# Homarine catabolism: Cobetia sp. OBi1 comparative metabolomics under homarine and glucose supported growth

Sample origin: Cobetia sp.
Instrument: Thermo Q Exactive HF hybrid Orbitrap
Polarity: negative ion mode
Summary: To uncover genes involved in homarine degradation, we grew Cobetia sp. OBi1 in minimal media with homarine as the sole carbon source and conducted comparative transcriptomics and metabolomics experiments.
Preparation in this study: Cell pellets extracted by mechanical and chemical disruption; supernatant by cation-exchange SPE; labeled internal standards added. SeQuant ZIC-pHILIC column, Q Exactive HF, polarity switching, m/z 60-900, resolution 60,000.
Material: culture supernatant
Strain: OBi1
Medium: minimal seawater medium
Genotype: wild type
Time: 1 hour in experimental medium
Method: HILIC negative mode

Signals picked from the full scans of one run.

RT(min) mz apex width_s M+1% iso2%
0.09 85.999 8.6e6 8 - -
0.09 72.992 5.7e5 4 - -
0.10 61.987 3.0e7 12 - -
0.10 80.964 6.4e6 14 - -
0.10 116.928 5.3e6 5 - -
0.10 96.959 1.8e6 17 - -
0.10 85.028 9.2e5 25 - -
0.10 75.008 6.5e5 71 - -
0.10 117.928 6.4e5 3 - -
0.10 68.013 6.1e5 6 - -
0.10 148.051 6.0e5 4 - -
0.10 115.003 5.6e5 15 - -
0.10 122.035 5.4e5 5 - -
0.10 163.062 5.1e5 6 - -
0.10 98.024 4.9e5 37 - -
0.12 106.040 7.3e6 4 5 -
0.12 107.035 2.0e6 4 - -
0.12 109.040 1.8e6 4 - -
0.12 146.965 1.8e6 5 - -
0.12 132.056 1.2e6 4 - -
0.12 145.051 1.1e6 5 - -
0.12 91.029 9.9e5 4 - -
0.12 92.024 8.0e5 4 - -
0.12 120.056 6.2e5 5 - -
0.12 121.051 5.9e5 8 - -
0.12 136.051 5.5e5 5 - -
0.12 105.045 5.0e5 4 - -
0.12 134.035 5.0e5 6 - -
0.12 82.029 4.9e5 6 - -
0.13 83.024 2.3e6 5 - -
0.13 65.013 9.1e5 5 - -
0.13 209.949 6.6e5 4 - -
0.13 111.055 5.2e5 9 - -
0.16 135.944 1.8e6 81 - -
0.16 117.018 9.3e5 14 - -
0.16 137.940 6.3e5 79 - -
0.18 73.028 8.1e5 15 - -
0.18 72.008 7.2e5 15 - -
0.21 106.040 1.2e7 4 5 -
0.21 107.035 1.6e6 4 - -
0.21 91.029 1.6e6 4 - -
0.21 82.040 1.6e6 4 - -
0.21 109.040 1.5e6 4 - -
0.21 65.013 1.4e6 5 - -
0.21 92.024 1.1e6 4 - -
0.21 132.056 9.4e5 4 - -
0.21 145.051 8.0e5 4 - -
0.21 120.056 6.7e5 4 - -
0.21 136.051 6.2e5 4 - -
0.21 81.045 5.8e5 4 - -
0.27 157.015 1.2e6 242 - -
0.40 86.024 7.3e5 38 - -
0.48 325.185 6.5e5 379 - -
0.49 116.928 1.9e6 18 - -
0.57 106.040 7.8e6 4 7 -
0.57 107.035 1.4e6 4 - -
0.57 132.056 9.4e5 4 - -
0.57 91.029 7.3e5 12 - -
0.57 120.056 7.0e5 7 - -
0.69 61.987 4.7e6 5 - -
0.76 61.987 4.8e6 6 - -
0.78 106.040 7.8e6 4 5 -
0.78 107.035 1.3e6 4 - -
0.78 132.056 9.2e5 5 - -
0.78 120.056 6.7e5 5 - -
0.78 130.040 5.9e5 6 - -
0.78 105.045 5.1e5 4 - -
0.86 62.996 7.1e6 92 - -
0.87 106.040 5.3e6 9 5 -
0.87 65.013 6.0e5 4 - -
0.87 132.056 5.9e5 5 - -
0.89 83.024 8.6e5 6 - -
0.94 116.928 1.4e6 20 - -
0.95 61.987 4.6e6 16 - -
1.19 106.040 3.7e6 5 - -
1.23 61.987 4.7e6 9 - -
1.27 106.040 6.3e6 3 - -
1.31 106.040 1.5e7 4 6 -
1.31 83.024 2.5e6 4 - -
1.31 107.035 2.3e6 4 - -
1.31 91.029 1.9e6 4 - -
1.31 109.040 1.9e6 4 - -
1.31 82.040 1.9e6 4 - -
1.31 65.013 1.6e6 4 - -
1.31 92.024 1.4e6 4 - -
1.31 132.056 1.3e6 4 - -
1.31 145.051 1.3e6 7 - -
1.31 120.056 9.0e5 4 - -
1.31 121.051 8.8e5 4 - -
1.31 136.051 8.0e5 4 - -
1.31 133.051 7.0e5 9 - -
1.31 163.062 6.9e5 7 - -
1.31 81.045 6.9e5 4 - -
1.31 131.036 6.8e5 6 - -
1.31 111.055 6.8e5 5 - -
1.31 130.040 6.8e5 11 - -
1.31 148.051 6.7e5 7 - -
1.31 105.045 6.1e5 10 - -
1.31 171.067 6.1e5 9 - -
1.31 68.013 6.1e5 4 - -
1.31 159.067 6.0e5 7 - -
1.31 110.035 5.6e5 5 - -
1.31 82.029 5.6e5 4 - -
1.31 134.035 5.6e5 7 - -
1.31 123.056 5.5e5 4 - -
1.31 147.067 5.4e5 7 - -
1.31 150.067 5.4e5 7 - -
1.31 124.051 5.1e5 6 - -
1.31 186.078 5.0e5 6 - -
1.33 61.987 4.6e6 4 - -
1.36 172.957 8.4e5 73 - -
1.38 106.040 9.0e6 4 6 -
1.38 107.035 1.6e6 4 - -
1.38 109.040 1.5e6 4 - -
1.38 91.029 1.2e6 4 - -
1.38 92.024 8.0e5 4 - -
1.38 132.056 7.9e5 4 - -
1.38 121.051 5.3e5 5 - -
1.38 81.045 5.0e5 4 - -
1.45 82.040 9.8e5 5 - -
1.45 326.086 9.1e5 8 19 -
1.45 65.013 8.4e5 4 - -
1.45 293.177 7.0e5 7 20 -
1.45 92.024 5.9e5 4 - -
1.47 255.026 5.9e5 6 - -
1.48 61.987 4.4e6 10 - -
1.48 274.999 1.7e6 9 11 -
1.48 80.964 1.5e6 20 - -
1.50 237.129 3.1e6 7 19 -
1.53 106.040 1.5e7 4 5 -
1.53 253.087 6.1e6 7 17 -
1.53 171.139 2.6e6 8 11 -
1.53 107.035 2.2e6 4 - -
1.53 91.029 1.3e6 4 - -
1.53 120.056 1.3e6 5 - -
1.53 145.051 9.9e5 5 - -
1.53 171.067 8.8e5 6 - -
1.53 121.051 8.6e5 5 - -
1.53 131.036 8.1e5 6 - -
1.53 133.051 7.5e5 5 - -
1.53 118.040 6.7e5 6 - -
1.53 186.078 5.8e5 5 - -
1.55 157.123 1.2e7 7 10 -
1.55 298.055 1.9e6 7 20 -
1.55 209.097 6.1e5 9 - -
1.56 202.108 6.3e5 7 - -
1.58 227.038 5.4e6 5 10 -
1.58 221.082 1.6e6 5 - -
1.58 267.067 5.6e5 6 - -
1.59 199.134 5.8e5 7 - -
1.61 61.987 4.8e6 13 - -
1.61 213.023 1.6e6 7 - -
1.61 177.092 9.4e5 6 - -
1.61 253.051 6.7e5 7 - -
1.62 143.107 1.3e7 6 9 -
1.62 210.041 8.1e6 6 11 -
1.62 205.160 8.0e5 248 - -
1.65 212.075 9.7e8 11 10 4
1.65 106.040 1.5e7 3 - -
1.65 109.040 2.3e6 4 - -
1.65 141.000 2.2e6 10 - -
1.65 91.029 2.2e6 6 - -
1.65 132.056 1.7e6 6 - -
1.65 241.018 1.6e6 6 - -
1.65 212.877 1.0e6 5 - -
1.65 211.278 9.5e5 6 - -
1.65 148.112 8.9e5 10 - -
1.65 284.268 6.8e5 86 - -
1.67 215.002 1.1e6 5 - -
1.67 198.059 8.2e5 7 - -
1.67 227.229 5.3e5 6 - -
1.68 185.118 9.2e5 10 - -
1.68 207.082 7.2e5 7 - -
1.68 212.133 6.9e5 13 - -
1.71 129.091 1.2e7 5 8 -
1.71 242.176 1.5e6 5 - -
1.71 228.070 1.3e6 11 - -
1.71 184.007 1.2e6 27 - -
1.71 225.056 6.4e5 7 - -
1.73 61.995 1.0e7 243 - -
1.73 181.991 4.7e6 5 9 -
1.73 171.102 1.9e6 17 - -
1.73 227.002 5.5e5 8 - -
1.74 173.118 2.4e6 6 14 -
1.74 76.969 1.9e6 93 - -
1.74 232.968 1.1e6 6 - -
1.74 107.035 1.0e6 4 - -
1.74 109.040 1.0e6 4 - -
1.74 82.040 8.7e5 3 - -
1.74 145.086 8.0e5 5 - -
1.76 106.040 5.1e6 3 - -
1.76 83.024 1.8e6 4 - -
1.76 207.012 5.6e5 5 - -
1.77 61.987 4.9e6 4 - -
1.77 116.928 9.3e5 131 - -
1.79 62.996 7.7e6 157 2 -
1.79 75.008 5.6e5 127 - -
1.82 152.035 5.9e5 6 - -
1.83 187.134 6.1e5 8 - -
1.83 243.034 5.2e5 6 - -
1.85 106.040 4.0e6 4 6 -
1.85 182.155 4.0e6 11 - -
1.85 107.035 9.7e5 6 - -
1.86 165.055 6.8e6 6 12 -
1.86 220.976 5.1e5 7 - -
1.88 199.007 1.2e8 6 8 4
1.88 193.050 1.1e6 6 - -
1.88 215.002 1.1e6 7 - -
1.88 399.022 7.5e5 4 - -
1.88 166.014 6.8e5 6 - -
1.88 457.076 6.2e5 6 - -
1.89 115.075 9.2e7 6 7 -
1.89 237.077 2.0e6 6 14 -
1.89 183.102 1.8e6 6 11 -
1.89 183.158 5.3e5 9 - -
1.89 137.024 5.1e5 6 - -
1.91 106.040 6.2e6 4 - -
1.91 283.265 2.1e6 431 - -
1.91 109.040 8.0e5 4 - -
1.91 91.029 7.4e5 7 - -
1.94 159.102 1.7e6 6 10 -
1.94 171.012 7.9e5 6 - -
1.95 61.987 4.0e6 8 - -
1.95 138.019 2.4e6 7 - -
1.95 117.091 5.7e5 7 - -
1.97 131.071 8.8e5 5 - -
1.97 226.011 5.6e5 7 - -
2.00 184.991 3.4e7 7 7 5
2.02 192.043 8.1e5 8 32 -
2.02 385.094 4.9e5 8 24 -
2.03 106.040 3.9e6 4 - -
2.03 157.086 1.2e6 13 11 -
2.03 109.040 5.8e5 7 - -
2.05 173.081 5.7e5 6 - -
2.09 169.086 1.1e6 7 9 -
2.09 107.035 6.4e5 4 - -
2.12 185.082 5.1e5 14 - -
2.17 171.066 1.0e6 6 9 -
2.18 101.060 1.1e7 5 5 -
2.18 237.125 6.0e5 35 13 -
2.20 106.040 4.5e6 4 - -
2.20 151.006 4.9e5 5 - -
2.21 91.021 2.0e6 5 - -
2.21 145.086 1.2e6 7 10 -
2.21 156.996 7.9e5 4 - -
2.21 82.040 6.9e5 8 - -
2.21 92.024 5.3e5 4 - -
2.21 65.013 5.0e5 5 - -
2.21 157.050 4.9e5 6 - -
2.23 137.076 2.9e6 4 9 -
2.23 159.102 2.4e6 4 - -
2.23 143.071 1.5e6 6 - -
2.23 136.070 8.9e5 4 - -
2.23 383.970 6.3e5 4 - -
2.23 167.087 6.2e5 5 - -
2.24 121.029 5.0e6 4 9 -
2.24 129.055 2.7e6 4 - -
2.24 186.113 1.7e6 4 - -
2.24 312.171 1.5e6 5 33 -
2.24 121.076 1.4e6 4 - -
2.24 228.034 1.3e6 4 - -
2.24 243.161 1.2e6 3 - -
2.24 187.097 9.1e5 5 - -
2.24 117.055 8.5e5 4 - -
2.24 204.034 6.4e5 4 20 -
2.24 189.077 5.2e5 5 - -
2.26 87.044 7.9e5 4 - -
2.26 201.023 5.1e5 7 - -
2.28 106.040 3.5e6 5 - -
2.28 83.024 1.2e6 12 - -
2.28 107.035 9.2e5 4 - -
2.28 209.999 7.1e5 6 16 -
2.28 214.081 6.0e5 13 13 -
2.28 132.056 5.7e5 4 - -
2.29 166.054 1.6e6 236 - -
2.29 91.029 6.4e5 5 - -
2.31 131.071 7.5e5 9 - -
2.32 237.092 9.8e6 335 - -
2.38 61.987 4.5e6 11 - -
2.38 411.057 6.1e5 90 - -
2.40 154.947 4.9e5 90 - -
2.43 172.957 1.2e6 90 - -
2.49 139.965 3.7e6 16 - -
2.58 109.040 9.5e5 5 - -
2.58 65.013 6.9e5 7 - -
2.58 92.024 5.3e5 4 - -
2.74 95.979 1.0e6 136 - -
2.75 61.987 4.4e6 8 - -
2.75 96.976 7.0e5 117 - -
2.87 177.981 4.9e5 21 - -
2.89 132.056 5.9e5 11 - -
2.92 136.991 8.1e5 22 - -
2.95 106.040 4.7e6 10 - -
2.95 61.987 4.5e6 8 - -
2.95 91.029 5.4e5 10 - -
3.00 107.035 8.1e5 11 - -
3.00 109.040 7.4e5 11 - -
3.01 80.964 1.3e6 58 - -
3.03 129.060 6.1e6 23 - -
3.03 215.002 1.2e6 28 10 -
3.09 227.997 1.9e6 15 9 6
3.13 61.987 4.4e6 17 - -
3.19 255.233 2.9e6 423 - -
3.24 107.035 1.1e6 6 - -
3.27 106.040 6.9e6 6 - -
3.27 132.056 8.4e5 6 - -
3.27 91.029 7.3e5 6 - -
3.27 130.040 5.1e5 6 - -
3.27 105.045 5.1e5 6 - -
3.35 96.976 6.9e5 34 - -
3.38 132.056 7.9e5 7 - -
3.41 107.035 1.2e6 7 - -
3.41 120.056 5.4e5 7 - -
3.44 106.040 6.5e6 7 6 -
3.44 83.024 1.0e6 7 - -
3.44 109.040 7.9e5 5 - -
3.44 82.040 6.0e5 4 - -
3.44 65.013 5.7e5 4 - -
3.62 61.987 4.2e6 8 - -
3.62 135.944 1.1e6 13 - -
3.62 115.025 5.5e5 6 - -
3.65 83.024 1.3e6 5 - -
3.65 109.040 1.0e6 4 - -
3.65 82.040 7.0e5 4 - -
3.67 106.040 5.1e6 5 - -
3.67 107.035 9.7e5 5 - -
3.67 91.029 7.3e5 5 - -
3.67 132.056 6.7e5 4 - -
3.68 61.987 4.6e6 4 - -
3.70 227.997 2.0e6 31 10 -
3.70 214.081 5.5e5 14 - -
3.75 122.024 6.4e6 27 - -
3.75 115.026 3.3e6 14 - -
3.76 114.019 1.9e6 17 - -
3.82 106.040 7.0e6 8 - -
3.82 83.024 1.1e6 7 - -
3.87 235.954 5.7e5 19 - -
3.88 214.081 5.6e5 30 - -
3.91 96.976 7.4e5 47 - -
3.96 106.040 9.5e6 4 - -
3.96 83.024 1.5e6 4 - -
3.96 107.035 1.4e6 6 - -
3.96 82.040 9.2e5 5 - -
3.96 65.013 6.6e5 5 - -
3.96 92.024 5.9e5 5 - -
4.02 61.861 4.9e5 5 - -
4.04 62.984 1.7e6 9 - -
4.08 248.974 1.3e7 667 - -
4.13 61.978 9.5e5 12 - -
4.14 106.040 7.1e6 5 7 -
4.14 107.035 1.6e6 10 - -
4.14 145.051 5.2e5 10 - -
4.17 83.024 1.3e6 15 - -
4.22 256.237 5.9e5 406 - -
4.24 61.861 7.1e5 11 - -
4.27 124.983 5.8e5 21 - -
4.28 311.169 6.5e5 402 - -
4.30 322.070 5.7e5 45 - -
4.33 61.861 8.4e5 14 - -
4.36 146.965 1.8e6 38 - -
4.37 122.024 3.9e6 32 - -
4.39 61.987 8.7e8 27 0 1
4.39 161.913 8.4e5 32 - -
4.40 62.984 4.1e6 26 - -
4.40 209.949 6.8e5 46 - -
4.42 62.114 8.1e5 22 - -
4.44 106.040 4.0e6 4 - -
4.48 179.087 4.8e6 9 7 -
4.50 180.094 6.9e5 9 - -
4.59 106.040 1.0e7 4 6 -
4.59 83.024 1.7e6 4 - -
4.59 65.013 1.7e6 4 - -
4.59 107.035 1.5e6 4 - -
4.59 109.040 1.4e6 4 - -
4.59 91.029 1.2e6 4 - -
4.59 92.024 9.6e5 7 - -
4.59 132.056 8.4e5 7 - -
4.59 145.051 7.7e5 5 - -
4.59 120.056 5.8e5 6 - -
4.59 133.051 5.5e5 5 - -
4.59 121.051 5.4e5 6 - -
4.59 136.051 5.3e5 4 - -
4.64 235.954 5.9e5 38 - -
4.65 106.040 5.6e6 4 - -
4.65 107.035 1.1e6 4 - -
4.65 200.002 9.4e5 14 - -
4.65 91.029 8.0e5 3 - -
4.68 89.023 2.4e6 16 5 -
4.79 83.024 1.2e6 6 - -
4.79 94.029 1.1e6 24 - -
4.82 80.964 1.1e6 27 - -
4.82 214.080 5.0e5 49 - -
4.99 106.040 7.4e6 4 6 -
4.99 107.035 1.5e6 4 - -
4.99 132.056 8.5e5 4 - -
4.99 91.029 8.2e5 8 - -
4.99 120.056 6.3e5 4 - -
5.02 96.976 6.3e5 35 - -
5.20 106.040 2.3e6 8 - -
5.35 214.080 6.0e5 22 - -
